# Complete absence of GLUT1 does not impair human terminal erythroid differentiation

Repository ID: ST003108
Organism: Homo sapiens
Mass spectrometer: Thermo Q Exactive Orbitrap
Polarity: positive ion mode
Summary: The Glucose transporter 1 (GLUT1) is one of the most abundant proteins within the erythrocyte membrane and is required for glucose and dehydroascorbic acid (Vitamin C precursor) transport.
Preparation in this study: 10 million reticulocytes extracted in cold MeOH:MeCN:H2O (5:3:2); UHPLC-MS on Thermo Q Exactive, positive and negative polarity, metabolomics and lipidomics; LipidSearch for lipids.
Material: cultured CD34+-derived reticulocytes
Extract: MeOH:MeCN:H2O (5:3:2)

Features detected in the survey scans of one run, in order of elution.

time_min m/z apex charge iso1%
2.65 184.8888 3.1e4 - -
2.65 466.4099 2.7e4 - -
2.65 421.3517 2.0e4 - -
2.65 239.1487 1.5e4 - -
2.65 249.9149 1.3e4 - -
2.65 510.4357 1.3e4 - -
2.65 544.3390 1.1e4 - -
2.65 313.1543 1.1e4 - -
2.65 130.0863 1.0e4 - -
2.65 802.5685 1.0e4 1 53
2.65 252.8761 9.1e3 - -
2.65 232.8964 8.9e3 - -
2.65 724.5444 8.5e3 - -
2.65 97.5149 7.3e3 - -
2.65 712.4886 6.5e3 - -
2.65 362.9258 6.2e3 - -
2.66 80.9486 1.8e5 - -
2.66 399.3077 1.5e5 1 26
2.66 377.3257 1.2e5 1 24
2.66 195.1226 6.7e4 - -
2.66 422.3835 5.4e4 1 26
2.66 420.3317 2.1e4 - -
2.66 171.1379 1.0e4 - -
2.66 138.9064 9.3e3 - -
2.66 208.8908 8.8e3 - -
2.66 98.9193 7.4e3 - -
2.67 355.2814 1.7e5 1 22
2.67 151.0964 1.3e5 - -
2.67 334.3310 2.0e4 - -
2.67 379.3606 1.3e4 - -
2.67 536.3344 9.4e3 - -
2.68 281.0512 4.9e4 - -
2.68 315.0925 3.2e4 - -
2.68 107.0707 3.1e4 - -
2.68 110.5221 1.8e4 - -
2.68 408.3311 1.4e4 - -
2.68 520.3388 1.3e4 - -
2.68 312.2587 1.2e4 - -
2.68 299.0613 9.5e3 - -
2.68 242.8474 8.6e3 - -
2.68 241.1408 6.0e3 - -
2.69 355.0694 1.8e5 1 27
2.69 575.1045 1.8e5 1 47
2.69 519.1384 1.0e5 1 46
2.69 248.0586 5.0e4 - -
2.69 224.0625 4.8e4 - -
2.69 445.1193 4.0e4 1 33
2.69 322.0772 2.1e4 - -
2.69 308.0252 1.8e4 - -
2.69 580.3603 1.8e4 - -
2.69 375.0952 1.7e4 - -
2.69 532.3396 1.4e4 - -
2.69 298.0818 1.2e4 - -
2.69 354.3182 9.8e3 - -
2.69 350.3260 1.8e5 1 21
2.69 333.2994 7.7e4 1 24
2.69 378.3573 5.7e4 - -
2.69 342.2777 1.1e4 - -
2.69 241.2034 1.0e4 - -
2.70 223.9881 9.8e4 - -
2.70 311.2552 7.1e4 - -
2.70 162.9068 4.4e4 - -
2.70 182.9617 3.5e4 - -
2.70 723.5401 2.9e4 1 32
2.70 438.2973 2.8e4 - -
2.70 289.2733 2.2e4 - -
2.70 560.3343 9.4e3 - -
2.70 306.2998 9.1e3 - -
2.70 749.6221 7.4e3 - -
2.70 163.9070 7.3e3 - -
2.70 277.9098 7.3e3 - -
2.70 106.9510 7.2e3 - -
2.70 799.5383 6.6e3 - -
2.71 702.5616 4.2e4 1 23
2.71 780.5883 3.1e4 - -
2.71 735.4433 2.8e4 - -
2.71 812.5415 2.2e4 1 56
2.71 96.9223 2.0e4 - -
2.71 790.5620 1.2e4 - -
2.71 562.3496 1.1e4 - -
2.71 429.3721 8.0e3 - -
2.71 460.2792 7.6e3 - -
2.71 137.9641 7.1e3 - -
2.71 553.5298 7.0e3 - -
2.72 221.9937 6.0e3 - -
2.72 130.0499 5.5e3 - -
2.73 85.0767 1.9e5 - -
2.73 87.0924 6.8e4 - -
2.73 126.1027 5.8e4 - -
2.73 97.0766 4.7e4 - -
2.73 128.1183 3.2e4 - -
2.73 99.0922 2.0e4 - -
2.73 200.9722 1.0e4 - -
2.73 108.0560 9.5e3 - -
2.74 140.0818 2.0e5 1 6
2.74 179.0926 1.5e5 1 9
2.74 123.0792 7.8e4 - -
2.74 163.0977 6.5e4 - -
2.74 122.0715 6.3e4 - -
2.74 82.0533 5.5e4 - -
